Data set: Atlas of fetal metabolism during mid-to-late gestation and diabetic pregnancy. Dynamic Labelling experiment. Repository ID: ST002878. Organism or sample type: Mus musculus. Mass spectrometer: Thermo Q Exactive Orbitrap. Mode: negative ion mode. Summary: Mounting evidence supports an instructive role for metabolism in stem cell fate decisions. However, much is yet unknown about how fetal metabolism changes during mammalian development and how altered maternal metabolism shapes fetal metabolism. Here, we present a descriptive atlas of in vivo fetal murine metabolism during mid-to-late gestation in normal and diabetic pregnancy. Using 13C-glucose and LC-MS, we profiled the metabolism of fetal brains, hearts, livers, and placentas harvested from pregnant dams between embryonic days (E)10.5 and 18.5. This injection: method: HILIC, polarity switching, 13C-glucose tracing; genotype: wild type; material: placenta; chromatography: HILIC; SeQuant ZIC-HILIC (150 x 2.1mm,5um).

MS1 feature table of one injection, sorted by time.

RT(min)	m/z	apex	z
22.97	134.9717	6.2e4	-
22.97	117.9273	5.8e4	-
22.97	122.0346	5.5e4	-
22.97	136.0502	5.3e4	-
22.97	156.9428	5.0e4	-
22.97	156.9538	4.5e4	-
22.97	290.0285	4.1e4	-
22.97	281.1499	3.8e4	-
22.97	121.0393	3.5e4	-
22.97	233.9232	3.2e4	-
22.97	166.0604	2.8e4	-
22.97	114.9327	2.7e4	-
22.97	272.0179	2.6e4	-
22.97	119.0236	2.5e4	-
22.97	95.0237	2.4e4	-
22.97	417.9742	2.3e4	-
22.97	146.0346	2.1e4	-
22.97	393.8615	2.0e4	-
22.97	150.0295	2.0e4	-
22.97	138.0295	1.9e4	-
22.97	149.0455	1.9e4	-
22.97	160.0503	1.9e4	-
22.97	139.0499	1.7e4	-
22.97	120.0190	1.3e4	-
22.97	116.0240	1.2e4	-
22.97	176.0453	1.1e4	-
22.97	149.0343	1.1e4	-
22.97	141.0656	1.0e4	-
23.03	305.2147	1.7e5	-
23.03	281.2479	1.4e5	1
23.03	207.1380	1.2e5	-
23.03	297.1521	1.1e5	-
23.03	339.1988	1.1e5	-
23.03	253.1437	9.3e4	-
23.03	195.9047	8.5e4	-
23.03	473.2810	6.5e4	-
23.03	319.2303	5.9e4	-
23.03	234.1490	4.8e4	-
23.03	193.1586	4.6e4	-
23.03	269.2479	4.5e4	-
23.03	163.0611	3.9e4	-
23.03	118.0033	3.6e4	-
23.03	131.0351	3.6e4	-
23.03	207.0111	3.3e4	-
23.03	92.0240	3.3e4	-
23.03	175.0613	3.2e4	-
23.03	420.8536	3.2e4	-
23.03	110.0346	3.1e4	-
23.03	162.0659	2.9e4	-
23.03	194.0812	2.7e4	-
23.03	274.1806	2.7e4	-
23.03	151.0751	2.6e4	-
23.03	228.2040	2.6e4	-
23.03	133.0394	2.6e4	-
23.03	398.8720	2.4e4	-
23.03	133.9903	2.4e4	-
23.03	208.9335	2.4e4	-
23.03	360.8872	2.1e4	-
23.03	177.0770	2.0e4	-
23.03	202.0721	2.0e4	-
23.03	176.9281	1.9e4	-
23.03	199.0058	1.9e4	-
23.03	151.0500	1.9e4	-
23.03	135.0550	1.8e4	-
23.03	240.8698	1.6e4	-
23.03	518.8172	1.4e4	-
23.03	171.0107	1.4e4	-
23.03	118.9255	1.4e4	-
23.03	250.0359	1.3e4	-
23.03	237.8703	1.3e4	-
23.03	72.0077	1.2e4	-
23.03	234.8713	1.2e4	-
23.03	607.9208	1.1e4	-
23.03	154.0609	9.1e3	-
23.08	170.1173	1.8e5	1
23.08	272.8826	1.6e5	-
23.08	220.1458	1.2e5	-
23.08	226.1802	9.8e4	-
23.08	358.8794	6.2e4	-
23.08	292.8907	5.0e4	-
23.08	380.8613	3.5e4	-
23.08	273.8825	3.0e4	-
23.08	192.9102	2.9e4	-
23.08	496.8364	2.7e4	-
23.08	310.9015	2.3e4	-
23.08	196.9020	2.2e4	-
23.08	140.9849	2.1e4	-
23.08	78.9655	1.7e4	-
23.08	394.8585	1.6e4	-
23.08	155.0005	1.4e4	-
23.08	94.0284	1.3e4	-
23.08	418.8585	1.2e4	-
23.08	211.1329	1.1e4	-
23.14	484.8781	1.0e5	1
23.14	235.1805	9.3e4	-
23.14	133.0645	5.9e4	-
23.14	388.8906	5.7e4	-
23.14	331.2665	5.2e4	-
23.14	145.0506	4.6e4	-
23.14	136.9416	3.6e4	-
23.14	411.0884	3.0e4	-
23.14	108.0205	3.0e4	-
23.14	562.8548	2.8e4	-
23.14	350.8594	2.5e4	3
23.14	466.8674	2.3e4	-
23.14	274.8798	2.1e4	-
23.14	166.0456	1.5e4	-
23.14	556.8024	1.3e4	-
23.14	172.0613	1.2e4	-
23.14	238.8691	1.1e4	-
23.19	127.9467	2.9e4	-
23.19	432.8974	2.8e4	-
23.19	147.0664	2.1e4	-
23.19	125.8986	1.8e4	-
23.19	354.9200	1.4e4	-
23.19	132.0288	1.1e4	-
23.19	155.0812	8.9e3	-
23.24	396.8639	5.5e4	1
23.24	123.9007	4.5e4	-
23.24	510.8744	4.3e4	-
23.24	343.0623	3.7e4	-
23.24	105.9346	3.3e4	-
23.24	248.9725	3.2e4	-
23.24	588.8518	2.9e4	-
23.24	96.9587	2.5e4	-
23.24	474.8408	2.4e4	-
23.24	192.1018	2.4e4	-
23.24	183.0803	1.9e4	-
23.24	187.5148	1.7e4	-
23.24	414.8744	1.6e4	-
23.24	174.9457	1.5e4	-
23.24	234.9128	1.5e4	-
23.30	335.9011	5.0e4	-
23.30	186.5171	3.6e4	-
23.30	96.9834	2.0e4	-
23.30	94.9824	1.8e4	-
23.30	107.9328	1.4e4	-
23.30	395.8675	1.2e4	-
23.30	509.8780	1.1e4	-
23.35	336.8975	1.8e5	1
23.41	114.9349	1.5e5	-
23.41	116.9330	6.1e4	-
23.41	396.0245	5.1e4	-
23.41	124.0059	4.6e4	-
23.41	184.9367	3.6e4	-
23.41	167.0525	1.8e4	-
23.41	441.8702	1.4e4	-
23.41	315.0404	1.0e4	-
23.46	137.9392	1.6e5	-
23.46	439.8745	2.3e4	-
23.46	186.9320	1.5e4	-
23.46	111.9361	1.4e4	-
23.46	518.8474	1.4e4	-
23.46	292.0615	1.3e4	-
23.52	398.0199	2.0e4	-
23.57	139.9367	2.0e4	-
23.57	152.0373	1.7e4	-
23.63	440.8709	5.0e4	-
23.68	82.0397	2.0e4	-
23.74	109.9406	2.9e4	-
23.80	180.0324	5.1e4	-
23.80	166.0457	1.6e4	-
23.80	108.0203	1.5e4	-
23.80	462.9953	1.2e4	-
23.85	308.9720	2.8e4	-
23.85	385.0182	1.1e4	-
23.91	403.0287	4.8e4	1
23.91	306.9716	4.2e4	-
24.08	145.0504	2.4e4	-
24.08	131.0348	1.3e4	-
24.30	379.9079	2.8e4	-
24.47	108.0204	1.5e4	-
24.75	483.8811	1.3e4	-
24.75	566.8264	8.7e3	-
24.80	424.9114	9.9e3	-
24.80	345.9375	9.5e3	-
24.86	145.0497	1.8e4	-
24.86	166.0452	1.6e4	-
24.86	405.9042	1.0e4	-
24.97	108.0204	1.6e4	-
24.97	346.9339	1.2e4	-
24.97	193.0493	8.9e3	-
25.02	303.9269	1.0e4	-
25.08	131.0346	1.2e4	-
25.25	94.9823	9.9e3	-
25.64	166.0455	1.8e4	-
25.70	131.0348	1.4e4	-
25.86	436.1632	8.7e3	-
26.20	394.1529	9.6e3	-
26.42	166.0458	1.9e4	-
26.48	108.0204	1.5e4	-
26.64	131.0349	1.1e4	-
26.92	131.0342	1.1e4	-
27.26	167.0525	2.0e4	-
